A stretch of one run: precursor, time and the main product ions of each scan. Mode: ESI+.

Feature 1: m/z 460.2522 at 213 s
103.0420 100
110.0745 12
136.0784 28
147.0695 28
163.1000 12
171.0832 12
180.1059 13
181.0580 12
185.1024 12
185.1723 17
201.1262 26
206.0875 17
212.1088 13
215.1451 12
229.1281 13
229.1586 27
230.0849 12
243.1384 17

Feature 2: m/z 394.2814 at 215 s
91.0576 5
93.0729 9
98.0636 31
120.0839 13
121.1046 82
122.1070 12
124.0793 57
136.0803 22
150.0949 89
151.0982 12
206.1592 100
207.1626 16
209.1339 22
235.1510 24
249.1302 5
291.2164 12
376.2706 14
392.2077 6

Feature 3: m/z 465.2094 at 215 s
116.0721 8
120.0829 15
136.0774 9
166.0916 8
184.1119 7
187.0787 9
191.1241 7
207.1189 11
237.1398 8
265.1136 7
271.1115 8
314.1087 8
331.0894 10
349.1998 14
404.1968 8
407.2004 45
408.2128 14
465.2092 100

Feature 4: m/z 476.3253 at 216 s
89.0642 3
117.0952 2
131.0746 2
133.0909 100
134.0939 6
175.1019 3
177.1180 49
178.1207 5
221.1459 10
227.1109 7
239.1572 3
249.1259 43
265.1723 3
283.1847 2
371.2424 4
415.2662 3
459.2961 15
460.3000 3

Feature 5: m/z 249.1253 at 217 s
100.9949 46
117.0427 16
126.0473 17
139.0561 33
143.0076 11
145.0217 100
161.0689 69
163.0333 73
181.0422 15
183.0841 35
189.0499 87
196.0896 12
205.0967 27
207.0605 66
225.0736 10
227.1104 36
233.0768 93
249.1270 32

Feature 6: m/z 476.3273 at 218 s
89.0636 2
131.0741 3
133.0909 100
134.0938 10
175.1025 5
177.1187 55
178.1211 5
205.0992 2
221.1444 10
227.1087 4
249.1262 24
265.1727 5
283.1882 3
327.2121 3
371.2411 3
415.2705 4
459.2981 14
460.3021 3

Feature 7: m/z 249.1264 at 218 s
100.9950 41
139.0557 34
145.0219 100
150.1323 19
152.0641 10
161.0706 67
163.0330 47
174.0786 19
181.0449 20
183.0835 42
189.0487 80
196.0914 11
205.0971 21
207.0614 75
227.1111 50
233.0768 88
234.0814 11
249.1245 32

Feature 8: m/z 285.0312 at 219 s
92.0531 14
93.0557 1
108.0488 100
109.0512 8
110.0603 1
130.0207 17
131.0239 1
132.0181 4
156.0167 77
157.0200 6
158.0143 3
184.0807 2
191.9667 1
219.0520 1

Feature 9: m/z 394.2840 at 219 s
93.0749 7
98.0642 35
120.0843 14
121.1058 80
122.1088 8
124.0800 52
136.0807 26
150.0964 100
151.0979 16
175.0923 7
206.1610 85
207.1646 16
209.1352 16
217.1059 6
235.1530 23
236.1571 6
291.2153 12
376.2719 22

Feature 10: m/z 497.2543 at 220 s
120.0858 5
136.0805 7
152.0509 3
156.0169 3
189.0935 3
199.1133 3
201.1296 3
213.0955 4
229.1609 4
287.0316 3
335.1458 3
364.2495 3
437.2518 19
438.2564 4
494.2425 3
495.2602 100
495.3414 4
497.2545 77

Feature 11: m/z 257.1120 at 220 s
116.9677 30
117.0198 17
132.9635 21
138.0363 84
147.0411 28
148.1040 18
158.9778 22
160.0482 27
160.9953 58
161.0676 29
163.0358 19
163.0912 19
176.9886 18
179.0067 40
205.0224 100
206.0284 33
249.0492 41
253.1653 17

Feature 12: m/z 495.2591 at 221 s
120.0853 1
156.0151 1
437.2507 22
438.2554 5
439.2562 1
493.2434 1
495.2594 100

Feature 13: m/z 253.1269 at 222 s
133.0804 12
145.0797 9
146.0903 11
147.0965 100
148.1001 20
161.0753 11
161.1125 94
162.1181 8
165.1068 22
166.1117 9
175.0952 13
189.1087 21
193.1031 14
207.1189 69
208.1246 11
217.1032 27
235.1147 94
236.1180 12

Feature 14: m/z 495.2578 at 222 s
116.0750 1
120.0825 2
128.0716 1
129.1054 1
136.0792 1
141.0695 1
169.1018 1
173.1327 1
180.1041 1
289.1645 1
329.1482 1
393.2246 1
437.2498 23
438.2511 5
439.2531 2
492.2268 1
493.2435 2
495.2581 100

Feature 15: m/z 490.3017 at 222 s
103.0425 100
104.0446 19
120.0859 13
129.1053 23
131.0754 23
133.0900 55
136.0776 22
147.0691 27
156.0206 15
175.0999 15
177.1159 39
185.1712 15
191.0990 15
201.1321 13
215.1473 19
245.1911 13
473.2622 14
475.2483 13

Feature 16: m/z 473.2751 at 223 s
103.0425 30
120.0848 12
130.0708 9
131.0756 9
133.0909 100
136.0803 13
157.1397 9
159.0952 12
177.1154 45
203.1052 17
215.1426 9
229.1563 11
231.1047 15
242.1495 9
334.1209 9
359.0812 9
459.2942 22
471.2314 10

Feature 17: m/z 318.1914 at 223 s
107.0521 18
120.0826 23
130.0713 21
132.0842 61
136.0797 18
142.0714 30
144.0831 43
146.0655 40
159.0964 100
160.0996 19
164.0755 56
170.0658 34
184.0760 21
188.0754 87
189.0832 27
273.1698 20
275.0860 20
301.1620 32

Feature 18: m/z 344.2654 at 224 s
132.1045 10
136.0773 10
140.1102 7
173.1304 11
185.1705 100
186.1740 13
199.1857 49
213.1641 11
214.1703 9
218.1251 11
227.1822 8
229.1624 9
231.1755 23
245.1908 52
267.0719 9
285.0833 8
298.1453 8
300.1404 9

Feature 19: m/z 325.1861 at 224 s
122.0619 2
124.0814 2
126.0951 3
136.0799 54
137.0836 6
138.0945 2
156.0886 1
164.0753 100
165.0784 9
166.0559 1
166.0843 2
182.0866 15
183.0886 3
208.1472 1
222.1142 2
223.1555 2
270.1150 2
323.2023 3

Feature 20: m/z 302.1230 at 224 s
119.0645 22
121.0794 10
123.0690 10
132.0901 9
138.0587 23
144.0846 9
146.0329 9
146.0672 9
148.0672 11
149.0746 100
150.0793 20
152.0749 23
153.0816 39
165.0710 28
180.1050 14
188.0773 9
286.0767 14
302.1232 9

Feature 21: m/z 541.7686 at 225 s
110.0761 41
116.0728 37
120.0820 35
133.0908 44
155.0773 35
182.0912 37
185.1678 30
187.1132 59
192.0875 31
209.1089 60
209.1515 32
212.1102 58
215.1449 32
227.1803 37
229.1625 100
234.1321 47
461.3150 70
539.2205 30

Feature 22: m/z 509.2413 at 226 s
120.0860 4
121.0904 4
136.0833 6
155.1182 3
159.0787 5
186.1305 4
205.1017 5
215.1480 4
247.1432 4
294.1268 4
352.1628 5
393.2261 5
451.2321 30
452.2363 9
453.2353 4
463.1788 4
491.2812 4
509.2405 100

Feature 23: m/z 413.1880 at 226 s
115.0597 12
117.0753 9
130.0714 10
132.0860 9
133.0704 17
144.0857 23
164.0766 14
172.0817 15
176.0763 8
190.0931 91
191.0955 15
200.0779 9
217.1054 18
235.1176 14
245.1011 41
261.1333 9
291.1088 100
292.1108 22

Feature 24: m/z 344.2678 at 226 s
110.0760 30
120.0862 32
131.0533 29
144.0880 42
147.0488 33
163.0962 31
185.1696 94
191.1198 32
199.1856 41
217.0615 40
227.1134 30
231.1774 49
238.1067 29
239.0789 41
247.1534 29
265.1041 31
267.0721 100
324.1887 28

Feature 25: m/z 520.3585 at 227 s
89.0636 3
131.0750 6
133.0920 100
134.0947 8
175.1031 5
177.1196 50
178.1214 4
221.1476 9
249.1280 3
265.1759 3
271.1419 41
272.1433 2
283.1883 2
309.2050 2
459.2986 2
503.3290 14
504.3329 4
520.3534 2

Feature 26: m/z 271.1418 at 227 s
100.9954 27
139.0558 22
145.0231 100
152.0651 17
161.0716 65
163.0351 55
174.0798 18
181.0451 17
183.0831 33
189.0511 93
205.0984 14
207.0617 76
218.1080 12
227.1124 39
233.0793 89
249.1264 58
251.0910 65
271.1407 65

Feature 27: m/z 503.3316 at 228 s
89.0630 4
117.0950 2
124.0801 3
131.0751 5
133.0912 100
134.0932 8
147.1225 15
150.0958 7
175.1022 6
176.1128 5
177.1192 41
178.1228 5
209.1339 2
221.1450 5
232.1778 9
235.1521 4
261.1700 4
327.2112 2

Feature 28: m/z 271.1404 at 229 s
91.0573 24
100.9948 16
139.0576 57
145.0224 86
161.0701 80
163.0332 64
165.0061 25
174.0777 19
183.0848 30
189.0493 85
205.0968 21
207.0617 78
227.1114 28
233.0773 100
249.1268 51
251.0877 66
256.0700 17
271.1405 47

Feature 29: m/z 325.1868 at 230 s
91.0585 5
96.0463 4
110.0783 5
122.0613 4
124.0807 6
126.0964 30
136.0801 100
137.0640 23
137.0807 11
146.0642 5
164.0759 67
165.0041 4
165.0610 14
166.0545 4
182.0870 38
183.0878 4
250.1147 4
251.1169 4

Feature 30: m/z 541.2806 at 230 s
110.0732 3
120.0861 4
129.1052 4
136.0800 7
166.0942 3
175.1257 3
180.1073 3
181.1100 2
186.0955 3
187.0620 3
213.1271 3
215.1443 4
229.1600 4
360.1674 3
481.2822 13
482.2858 5
539.2868 100
541.2833 67

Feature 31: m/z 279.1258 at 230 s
116.9651 50
120.0834 24
132.9644 20
136.0850 20
138.0362 38
146.0708 20
147.0433 76
160.0515 19
160.9958 40
176.9911 19
179.0065 81
180.0095 19
180.1461 25
191.0253 22
205.0214 100
231.0420 20
237.1079 28
249.0475 52

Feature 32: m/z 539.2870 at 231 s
120.0845 1
437.2439 1
481.2800 19
482.2840 5
483.2891 1
539.2883 100

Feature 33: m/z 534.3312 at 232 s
103.0425 100
104.0475 11
110.0754 8
120.0837 8
129.1081 11
131.0736 15
133.0905 76
147.0676 27
163.1009 16
175.1029 14
177.1177 28
180.1063 8
191.0998 18
207.1288 11
221.1460 11
235.1245 15
481.2720 9
517.3022 14

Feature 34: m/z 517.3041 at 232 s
103.0423 57
103.0783 9
104.0455 11
110.0769 8
120.0835 13
129.1059 8
133.0902 100
134.0945 11
147.0699 13
163.0938 9
164.0760 9
175.1029 13
177.1180 57
187.1105 8
221.1451 14
235.1236 10
263.1429 10
503.3251 17

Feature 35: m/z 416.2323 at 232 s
120.0837 3
126.0961 4
130.0699 2
138.0950 4
157.1383 4
167.0902 2
185.1338 2
185.1689 3
203.0867 4
227.1258 4
251.1123 3
255.1222 27
256.1079 6
273.1322 100
274.1329 14
275.1364 5
414.2056 2
416.2300 6

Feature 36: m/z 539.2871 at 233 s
110.0748 2
112.0906 1
120.0842 3
129.1058 2
136.0785 2
164.0830 2
180.1093 2
183.0958 2
183.1561 2
187.0697 2
199.1852 2
215.1467 2
229.1667 2
428.1786 1
481.2796 24
482.2850 5
537.2546 3
539.2882 100

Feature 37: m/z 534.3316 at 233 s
103.0429 100
120.0835 23
131.0776 31
133.0910 79
136.0800 32
147.0702 26
177.1173 42
178.1278 23
181.1088 25
185.1711 22
187.1183 26
201.1316 25
214.1338 22
225.1279 23
229.1564 24
334.1461 22
358.1543 27
517.3054 22

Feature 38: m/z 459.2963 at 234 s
120.0842 51
133.0905 53
136.0790 52
152.0760 43
166.0897 43
180.1057 42
183.1194 38
200.1486 50
201.1256 67
229.1594 69
283.1487 36
299.1114 85
300.1191 39
317.1233 100
323.1505 42
344.1693 35
441.2023 34
442.1499 37

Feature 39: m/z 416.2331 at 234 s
120.0854 10
136.0812 12
138.0952 9
150.0572 6
166.0847 6
191.1182 6
217.1187 6
225.0775 6
227.1170 8
238.1296 6
255.1181 38
256.1185 10
271.1141 6
273.1325 100
274.1364 16
275.1364 7
290.1471 17
416.2307 13

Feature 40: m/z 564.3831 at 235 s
89.0641 2
131.0757 4
133.0916 100
134.0947 8
175.1028 8
177.1192 59
178.1226 7
221.1473 12
265.1751 6
283.1839 2
293.1542 9
309.2037 4
327.2142 2
353.2320 3
503.3276 3
547.3561 18
548.3605 6
564.3830 5

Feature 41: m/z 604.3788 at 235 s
130.0913 16
133.0910 100
133.1149 18
155.0751 42
164.0701 15
177.1188 71
185.0964 16
187.0773 17
187.1489 16
203.1515 20
221.1479 23
244.1414 35
293.1523 16
438.1226 16
547.3536 20
557.2455 17
601.2793 63
602.2781 57

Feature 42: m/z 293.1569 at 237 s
100.9947 25
139.0569 35
145.0233 71
161.0716 37
163.0353 51
183.0860 30
189.0515 58
196.0928 24
205.0991 17
207.0623 70
218.1090 24
227.1152 19
233.0797 96
249.1264 26
251.0919 57
271.1439 56
277.1077 55
293.1573 100

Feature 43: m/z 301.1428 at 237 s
116.9685 19
119.0909 25
125.0298 14
132.9624 14
138.0387 100
147.0426 62
159.1235 74
160.0526 30
160.9947 36
176.9909 16
179.0077 42
182.0652 30
203.1519 30
205.0245 89
231.0416 16
242.0657 18
249.0507 60
293.0810 41

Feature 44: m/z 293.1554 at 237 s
100.9964 14
139.0567 29
145.0227 68
161.0702 44
163.0340 47
174.0777 14
181.0450 15
183.0854 25
189.0505 62
196.0932 20
207.0611 61
227.1132 15
233.0784 100
249.1262 17
251.0918 48
271.1415 48
277.1066 44
293.1559 52

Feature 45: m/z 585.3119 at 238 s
120.0831 4
136.0843 4
143.1229 3
152.0748 4
155.0787 4
166.0945 3
168.0778 3
185.0968 3
186.0901 4
210.1198 3
215.1457 3
229.1629 4
301.1308 3
338.2148 3
352.1653 3
541.2752 3
583.3165 4
585.3116 100

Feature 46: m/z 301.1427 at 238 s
116.9675 24
119.0891 37
138.0373 84
147.0430 73
158.9817 30
159.1234 79
160.0523 30
160.9959 35
179.0051 39
182.0683 23
187.0122 31
203.1509 36
205.0229 62
242.0668 100
243.0704 25
249.0507 44
286.0875 24
293.0839 24

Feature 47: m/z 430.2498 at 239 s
120.0855 1
126.0958 2
136.0808 1
213.1101 2
227.1248 2
255.1221 28
256.1280 5
257.1306 1
273.1338 100
274.1368 24
275.1392 2

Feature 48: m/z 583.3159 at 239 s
120.0874 1
180.1073 1
193.1023 1
199.1866 1
200.1445 1
213.1291 1
215.1423 1
227.1886 1
229.1583 1
245.1274 1
292.1093 1
316.1367 1
426.1717 1
525.3095 12
526.3113 2
527.3160 1
581.2874 1
583.3174 100

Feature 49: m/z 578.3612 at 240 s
103.0428 100
103.0827 10
110.0759 12
131.0747 16
133.0912 75
143.1223 10
147.0708 28
163.1016 12
175.1028 18
177.1189 46
191.0997 15
201.1299 13
207.1269 15
221.1477 15
235.1255 22
348.1791 12
561.3311 19
578.3552 15

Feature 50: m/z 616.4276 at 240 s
150.0967 19
157.1025 30
167.0865 52
173.1372 62
185.0982 76
201.1300 73
202.1309 28
203.1454 27
235.1526 26
258.1945 61
261.1684 38
280.1757 53
287.1872 25
290.1797 19
298.1867 26
387.2387 100
395.2079 27
598.4277 25

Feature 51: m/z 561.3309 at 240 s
103.0431 50
120.0839 7
131.0748 13
133.0911 100
147.0712 9
163.1007 7
171.1165 6
177.1180 70
185.1686 10
187.1137 12
197.1300 7
215.1474 14
221.1452 11
235.1239 7
279.1505 7
280.1464 10
403.1115 17
547.3562 25

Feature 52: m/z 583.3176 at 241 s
136.0789 1
171.1165 1
180.1094 1
187.1101 1
200.1452 1
220.1093 1
226.1143 1
229.1678 1
245.1205 1
284.2114 1
293.1811 1
342.1387 1
357.1933 1
525.3076 15
526.3124 4
581.2300 1
581.3157 1
583.3169 100

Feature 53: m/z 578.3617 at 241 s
103.0429 100
120.0850 23
131.0742 13
133.0903 55
136.0800 17
147.0729 19
163.1026 18
175.0999 18
177.1192 42
180.1095 14
191.0974 15
207.1301 15
221.1457 15
235.1241 15
285.1645 13
561.3290 12
576.3231 14
578.3573 20

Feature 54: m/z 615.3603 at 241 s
150.0968 43
167.0870 36
173.1386 86
176.1133 38
185.0978 41
201.1308 47
202.1306 31
209.1365 32
235.1536 41
258.1942 100
261.1696 58
280.1757 39
287.1866 44
343.2514 31
387.2381 83
513.3645 30
598.4196 77
599.4216 34

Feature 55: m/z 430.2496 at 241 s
126.0944 3
136.0797 1
138.0974 1
213.1102 2
227.1260 2
228.1300 1
255.1224 23
256.1241 5
273.1338 100
274.1365 22
275.1358 2
428.2198 1

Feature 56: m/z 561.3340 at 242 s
103.0438 28
133.0914 100
136.0829 17
175.1040 27
177.0778 17
177.1192 53
180.1057 21
215.1487 19
216.1458 17
217.0975 17
221.1489 31
233.1715 22
247.1133 17
279.1480 18
403.1117 27
547.3564 25
548.3586 17
559.2583 19

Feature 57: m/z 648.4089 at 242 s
99.0476 22
111.0497 40
125.0651 20
133.0920 100
136.0818 18
137.0695 19
155.0766 53
173.0887 26
175.0986 22
177.1182 56
180.1107 23
199.1037 20
243.1369 21
283.1877 16
349.1968 22
631.3845 45
633.3677 17
645.3116 20

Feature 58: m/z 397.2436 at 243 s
120.0856 27
121.0884 11
129.1070 100
130.1108 10
173.1353 97
174.1423 12
184.1177 11
201.1316 22
209.1007 23
210.1011 10
226.1281 20
233.1736 18
244.1402 22
258.1700 11
304.1796 12
373.2074 16
374.1948 11
391.2090 18

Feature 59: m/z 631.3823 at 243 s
120.0838 2
129.1113 2
133.0927 5
155.0741 3
177.1181 2
187.1161 2
210.1301 2
215.1481 2
221.1548 2
239.1590 2
245.1279 2
315.1703 2
315.6791 2
474.2124 2
615.3314 2
628.3419 2
629.2309 3
629.3444 100

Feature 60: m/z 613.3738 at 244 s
315.1726 1
613.3763 100

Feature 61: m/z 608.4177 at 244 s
89.0645 2
117.0970 3
131.0761 5
133.0923 100
134.0949 8
175.1043 9
177.1198 61
178.1230 6
221.1487 14
222.1531 2
265.1769 6
309.2058 4
315.1697 6
353.2329 2
547.3585 3
591.3864 19
592.3881 6
608.4132 7

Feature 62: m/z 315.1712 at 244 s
139.0571 24
145.0236 55
161.0716 31
163.0352 37
174.0807 21
183.0860 17
189.0521 58
196.0950 26
205.0998 13
207.0636 50
218.1086 18
227.1156 13
233.0803 61
251.0922 55
271.1429 18
277.1089 45
293.1549 51
315.1714 100

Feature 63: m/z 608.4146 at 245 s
89.0661 2
117.0973 2
131.0749 5
133.0917 100
134.0939 8
159.1075 2
175.1035 9
177.1198 59
178.1234 5
219.1286 4
221.1472 11
265.1745 6
309.2054 3
415.2780 2
591.3860 14
592.3842 7
593.3917 2
608.4150 7

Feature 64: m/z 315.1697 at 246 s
100.9970 17
139.0560 20
145.0235 43
161.0717 44
163.0346 43
174.0783 33
183.0836 19
189.0505 46
196.0928 18
207.0618 60
218.1074 17
225.0722 19
233.0782 91
251.0885 56
277.1077 61
293.1577 36
303.1251 17
315.1718 100

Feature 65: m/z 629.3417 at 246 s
136.0801 4
171.1184 15
186.0924 6
197.1618 5
212.1072 4
215.1475 7
225.1659 8
227.1074 5
245.1229 38
245.1863 4
246.1280 7
247.1563 6
270.1920 30
271.1927 7
371.2382 4
397.1957 4
627.3480 7
629.3419 100

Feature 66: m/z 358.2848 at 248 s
106.0707 8
134.0612 15
137.0807 6
154.0867 6
161.0735 6
162.0610 100
164.0785 6
178.0921 6
180.0720 47
180.1084 12
196.1039 11
197.1065 17
199.1882 23
212.1024 7
227.1859 7
245.1983 13
253.1108 7
265.1217 6

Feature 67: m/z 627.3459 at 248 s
113.0611 1
120.0862 1
136.0820 2
171.1177 2
180.1061 2
185.1710 1
213.1330 1
216.1512 1
229.1631 1
245.1207 3
270.1894 2
344.1940 1
383.2836 1
452.1845 1
569.3376 15
570.3373 4
625.2913 1
627.3453 100

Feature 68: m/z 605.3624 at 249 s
103.0427 41
120.0848 16
130.0886 15
131.0769 12
133.0909 100
136.0808 11
149.1211 11
175.1039 13
177.1181 62
180.1086 18
201.1236 12
214.1282 11
221.1433 11
229.1643 20
296.1198 11
315.1766 15
383.2147 11
591.3783 20

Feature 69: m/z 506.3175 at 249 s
118.0734 14
120.0849 47
136.0805 17
166.0926 89
171.1168 37
180.1083 21
182.1237 16
185.1716 100
186.1758 19
213.1687 68
214.1733 15
215.1465 16
229.1612 15
231.1150 17
237.1304 27
242.1626 22
270.1924 57
313.2344 19

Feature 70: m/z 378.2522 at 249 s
103.0574 9
120.0853 100
121.0892 14
139.0457 7
159.0964 7
166.0903 7
176.1145 12
180.1046 10
185.1714 11
199.1119 9
213.1349 7
217.1475 10
219.1560 15
233.1735 15
242.0938 8
263.1509 9
277.1212 8
279.1794 15

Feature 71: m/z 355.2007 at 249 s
110.0727 8
126.0947 6
136.0827 9
138.0592 24
152.0782 8
166.0552 8
180.0737 18
181.1761 13
182.1044 6
183.0858 6
189.0470 8
196.1037 100
197.1061 6
198.0822 19
199.1871 6
232.1117 6
238.1018 6
353.1705 9

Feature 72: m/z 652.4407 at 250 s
117.0950 3
131.0764 8
133.0917 100
134.0947 7
175.1025 11
177.1195 73
178.1228 6
219.1301 3
221.1470 20
265.1748 10
309.2036 7
353.2302 4
547.3566 2
591.3851 3
635.4135 28
636.4132 9
637.4156 2
652.4408 14

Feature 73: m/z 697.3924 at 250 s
129.1048 2
133.0918 14
136.0772 5
177.1184 9
178.1286 4
180.1106 3
193.1040 2
211.1494 2
221.1463 4
257.0589 2
291.1834 4
315.1655 2
346.1872 2
389.1522 2
414.1608 2
457.2761 3
635.4128 4
697.3914 100

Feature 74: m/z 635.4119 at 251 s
89.0632 2
117.0954 3
131.0761 7
133.0917 100
134.0948 10
161.1254 2
175.1041 8
176.1077 2
177.1193 56
178.1230 7
219.1297 2
221.1478 9
222.1500 2
265.1762 5
309.2039 3
315.1461 4
327.2158 2
635.4124 4

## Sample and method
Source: Homo sapiens
Acquired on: maXis
Study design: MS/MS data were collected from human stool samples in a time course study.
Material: stool
Method: maXis instrument, MS/MS
Title: Human Stool Study from Human Stool
